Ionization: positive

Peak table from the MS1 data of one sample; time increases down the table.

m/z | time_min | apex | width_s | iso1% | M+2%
128.955 | 5.96 | 4.3e1 | 6 | - | -
687.203 | 5.96 | 3.4e1 | 4 | - | -
801.219 | 5.96 | 2.3e1 | 5 | - | -
115.966 | 5.99 | 1.6e1 | 12 | - | -
169.982 | 6.00 | 2.5e1 | 8 | - | -
110.023 | 6.00 | 1.8e1 | 3 | - | -
1471.455 | 6.00 | 1.2e1 | 5 | - | -
493.135 | 6.01 | 1.4e1 | 4 | - | -
145.938 | 6.01 | 8.7e0 | 5 | - | -
469.115 | 6.03 | 5.8e1 | 4 | 32 | -
631.169 | 6.04 | 5.4e1 | 5 | - | -
155.001 | 6.04 | 3.9e1 | 13 | - | -
130.973 | 6.05 | 4.7e1 | 12 | - | -
558.173 | 6.05 | 1.3e1 | 5 | - | -
775.213 | 6.05 | 5.9e1 | 5 | - | -
111.990 | 6.05 | 2.1e1 | 4 | - | -
765.219 | 6.06 | 2.7e1 | 6 | - | -
159.963 | 6.06 | 9.4e0 | 4 | - | -
201.013 | 6.07 | 3.1e1 | 14 | - | -
110.021 | 6.07 | 3.0e1 | 6 | - | -
527.172 | 6.08 | 2.8e1 | 5 | - | -
828.289 | 6.09 | 2.0e1 | 6 | - | -
493.142 | 6.09 | 1.8e1 | 4 | - | -
589.208 | 6.09 | 1.6e1 | 4 | - | -
353.094 | 6.10 | 6.0e1 | 8 | - | -
130.969 | 6.10 | 3.3e1 | 7 | - | -
672.202 | 6.10 | 2.9e1 | 6 | - | -
331.090 | 6.11 | 4.4e1 | 8 | - | -
102.093 | 6.11 | 2.6e1 | 8 | - | -
509.145 | 6.11 | 1.5e1 | 4 | - | -
184.987 | 6.12 | 1.6e1 | 4 | - | -
128.956 | 6.13 | 5.3e1 | 22 | - | -
630.131 | 6.13 | 2.8e1 | 4 | - | -
669.200 | 6.13 | 8.1e0 | 5 | - | -
130.972 | 6.14 | 4.7e1 | 7 | - | -
185.990 | 6.14 | 1.7e1 | 10 | - | -
158.006 | 6.14 | 1.5e1 | 6 | - | -
186.964 | 6.15 | 3.0e1 | 4 | - | -
777.210 | 6.15 | 1.1e1 | 3 | - | -
182.986 | 6.16 | 3.4e1 | 4 | - | -
111.985 | 6.18 | 2.5e1 | 3 | - | -
172.000 | 6.19 | 1.3e1 | 5 | - | -
478.152 | 6.20 | 2.7e1 | 3 | - | -
659.198 | 6.21 | 2.9e1 | 6 | - | -
342.320 | 6.22 | 5.4e1 | 4 | - | -
182.991 | 6.22 | 3.5e1 | 5 | - | -
823.338 | 6.22 | 3.4e1 | 3 | - | -
643.171 | 6.22 | 2.4e1 | 3 | - | -
761.220 | 6.22 | 2.0e1 | 4 | - | -
241.886 | 6.22 | 1.4e1 | 6 | - | -
801.208 | 6.24 | 2.4e1 | 6 | - | -
115.079 | 6.24 | 1.7e1 | 4 | - | -
114.980 | 6.24 | 8.1e0 | 6 | - | -
117.965 | 6.25 | 8.1e0 | 4 | - | -
111.522 | 6.26 | 1.1e1 | 3 | - | -
115.968 | 6.27 | 2.2e1 | 7 | - | -
177.059 | 6.27 | 2.0e1 | 4 | - | -
331.089 | 6.27 | 4.8e1 | 4 | - | -
493.149 | 6.29 | 1.2e1 | 6 | - | -
806.337 | 6.30 | 5.9e1 | 3 | - | -
209.156 | 6.30 | 3.6e1 | 5 | - | -
428.128 | 6.31 | 1.7e1 | 3 | - | -
301.260 | 6.32 | 6.1e1 | 5 | - | -
643.383 | 6.32 | 2.7e1 | 4 | - | -
1705.363 | 6.32 | 1.2e1 | 4 | - | -
475.129 | 6.33 | 2.9e1 | 3 | - | -
182.984 | 6.33 | 2.9e1 | 5 | - | -
344.211 | 6.33 | 2.5e1 | 4 | - | -
669.185 | 6.34 | 5.1e1 | 6 | 42 | -
478.157 | 6.34 | 3.5e1 | 4 | - | -
145.054 | 6.34 | 1.3e1 | 3 | - | -
457.115 | 6.35 | 4.7e1 | 3 | - | -
478.151 | 6.35 | 3.5e1 | 3 | - | -
186.961 | 6.35 | 2.7e1 | 5 | - | -
111.987 | 6.35 | 2.0e1 | 4 | - | -
855.306 | 6.35 | 8.2e0 | 4 | - | -
187.066 | 6.37 | 1.6e1 | 5 | - | -
572.172 | 6.37 | 1.1e1 | 4 | - | -
743.216 | 6.38 | 5.3e1 | 5 | - | -
573.170 | 6.38 | 1.9e1 | 6 | - | -
881.178 | 6.38 | 1.8e1 | 3 | - | -
418.086 | 6.38 | 5.3e1 | 6 | - | -
1196.311 | 6.38 | 4.8e1 | 4 | - | -
281.236 | 6.38 | 3.8e1 | 5 | - | -
600.345 | 6.38 | 2.2e1 | 6 | - | -
185.985 | 6.38 | 1.3e1 | 9 | - | -
281.229 | 6.39 | 5.1e1 | 4 | - | -
760.220 | 6.39 | 4.9e1 | 6 | - | -
811.289 | 6.39 | 3.1e1 | 3 | - | -
1336.403 | 6.39 | 2.9e1 | 4 | - | -
659.114 | 6.39 | 2.9e1 | 6 | - | -
824.298 | 6.39 | 2.6e1 | 3 | - | -
1611.429 | 6.39 | 2.6e1 | 3 | - | -
417.578 | 6.39 | 2.1e1 | 5 | - | -
695.175 | 6.39 | 1.2e1 | 4 | - | -
807.687 | 6.40 | 5.7e1 | 4 | 114 | -
892.210 | 6.40 | 3.5e1 | 3 | - | -
805.702 | 6.40 | 2.0e1 | 5 | - | -
159.972 | 6.40 | 1.1e1 | 5 | - | -
817.195 | 6.42 | 5.5e1 | 2 | 69 | -
195.144 | 6.42 | 4.7e1 | 4 | - | -
149.135 | 6.43 | 1.8e1 | 4 | - | -
169.982 | 6.43 | 1.7e1 | 4 | - | -
143.965 | 6.44 | 9.3e0 | 4 | - | -
729.205 | 6.44 | 5.7e1 | 4 | - | -
420.109 | 6.46 | 3.1e1 | 4 | - | -
166.092 | 6.46 | 2.8e1 | 3 | - | -
405.119 | 6.46 | 2.0e1 | 4 | - | -
730.221 | 6.48 | 2.0e1 | 4 | - | -
625.196 | 6.48 | 9.5e0 | 5 | - | -
115.971 | 6.49 | 1.9e1 | 9 | - | -
185.988 | 6.49 | 1.4e1 | 4 | - | -
241.887 | 6.49 | 1.2e1 | 8 | - | -
149.026 | 6.49 | 1.1e1 | 3 | - | -
154.999 | 6.51 | 3.8e1 | 19 | - | -
186.962 | 6.51 | 3.7e1 | 6 | - | -
111.985 | 6.51 | 2.3e1 | 24 | - | -
597.289 | 6.51 | 1.8e1 | 3 | - | -
143.966 | 6.51 | 1.3e1 | 5 | - | -
128.951 | 6.52 | 4.5e1 | 3 | - | -
1464.488 | 6.53 | 1.5e1 | 3 | - | -
139.965 | 6.53 | 9.1e0 | 3 | - | -
139.993 | 6.54 | 1.5e1 | 4 | - | -
158.010 | 6.55 | 1.4e1 | 4 | - | -
112.019 | 6.57 | 3.1e1 | 38 | - | -
114.972 | 6.57 | 9.5e0 | 4 | - | -
182.987 | 6.58 | 3.7e1 | 6 | - | -
110.020 | 6.58 | 2.2e1 | 13 | - | -
139.989 | 6.58 | 1.7e1 | 4 | - | -
112.962 | 6.58 | 1.1e1 | 2 | - | -
316.245 | 6.59 | 1.4e1 | 5 | - | -
567.316 | 6.60 | 5.4e1 | 3 | - | -
764.400 | 6.60 | 3.1e1 | 6 | - | -
729.363 | 6.60 | 2.9e1 | 2 | - | -
513.309 | 6.60 | 2.4e1 | 5 | - | -
111.523 | 6.60 | 1.5e1 | 8 | - | -
801.301 | 6.60 | 3.4e1 | 4 | - | -
145.940 | 6.60 | 8.1e0 | 4 | - | -
568.320 | 6.63 | 1.0e1 | 6 | - | -
182.984 | 6.65 | 3.8e1 | 5 | - | -
269.181 | 6.65 | 1.1e1 | 8 | - | -
130.971 | 6.66 | 4.4e1 | 20 | - | -
317.255 | 6.68 | 2.7e1 | 5 | - | -
761.223 | 6.71 | 1.3e1 | 3 | - | -
803.238 | 6.71 | 3.5e1 | 5 | - | -
557.177 | 6.72 | 5.8e1 | 7 | - | -
838.272 | 6.72 | 2.7e1 | 4 | - | -
100.512 | 6.72 | 1.7e1 | 5 | - | -
675.235 | 6.73 | 8.1e0 | 4 | - | -
515.144 | 6.74 | 8.1e0 | 4 | - | -
821.252 | 6.76 | 2.3e1 | 5 | - | -
839.280 | 6.76 | 1.3e1 | 4 | - | -
675.203 | 6.77 | 8.1e0 | 6 | - | -
925.299 | 6.77 | 1.4e1 | 4 | - | -
100.510 | 6.79 | 1.5e1 | 4 | - | -
149.958 | 6.79 | 1.1e1 | 3 | - | -
102.094 | 6.80 | 3.2e1 | 33 | - | -
130.970 | 6.82 | 5.0e1 | 8 | - | -
186.964 | 6.82 | 4.1e1 | 4 | - | -
139.972 | 6.82 | 1.5e1 | 4 | - | -
100.513 | 6.82 | 1.3e1 | 4 | - | -
128.958 | 6.84 | 6.0e1 | 10 | - | -
185.990 | 6.84 | 1.7e1 | 5 | - | -
158.007 | 6.84 | 1.2e1 | 4 | - | -
115.967 | 6.86 | 1.5e1 | 3 | - | -
112.965 | 6.87 | 1.1e1 | 5 | - | -
142.970 | 6.87 | 1.1e1 | 4 | - | -
141.004 | 6.87 | 9.1e0 | 4 | - | -
600.185 | 6.87 | 1.8e1 | 4 | - | -
258.897 | 6.87 | 1.3e1 | 5 | - | -
616.282 | 6.87 | 1.1e1 | 7 | - | -
803.238 | 6.88 | 1.7e1 | 7 | - | -
112.959 | 6.88 | 1.2e1 | 4 | - | -
139.992 | 6.89 | 1.9e1 | 4 | - | -
184.989 | 6.89 | 1.4e1 | 8 | - | -
813.326 | 6.89 | 9.1e0 | 5 | - | -
165.989 | 6.90 | 1.1e1 | 6 | - | -
100.507 | 6.92 | 1.7e1 | 3 | - | -
139.965 | 6.92 | 1.1e1 | 7 | - | -
182.990 | 6.93 | 4.5e1 | 4 | - | -
102.095 | 6.93 | 2.2e1 | 4 | - | -
110.022 | 6.93 | 2.3e1 | 14 | - | -
356.098 | 6.94 | 9.1e0 | 4 | - | -
115.969 | 6.96 | 1.8e1 | 7 | - | -
600.311 | 6.97 | 4.6e1 | 2 | - | -
111.987 | 6.97 | 2.6e1 | 7 | - | -
100.511 | 6.97 | 1.9e1 | 26 | - | -
155.000 | 6.99 | 4.3e1 | 2 | - | -
139.993 | 7.00 | 2.0e1 | 4 | - | -
111.523 | 7.04 | 1.1e1 | 6 | - | -
602.326 | 7.04 | 1.0e1 | 3 | - | -
171.997 | 7.04 | 9.1e0 | 4 | - | -
130.969 | 7.04 | 3.8e1 | 5 | - | -
102.096 | 7.04 | 2.8e1 | 4 | - | -
185.992 | 7.05 | 1.6e1 | 8 | - | -
145.934 | 7.05 | 1.3e1 | 8 | - | -
201.013 | 7.06 | 3.8e1 | 15 | - | -
130.970 | 7.07 | 4.6e1 | 25 | - | -
137.971 | 7.08 | 1.0e1 | 3 | - | -
127.972 | 7.08 | 8.1e0 | 4 | - | -
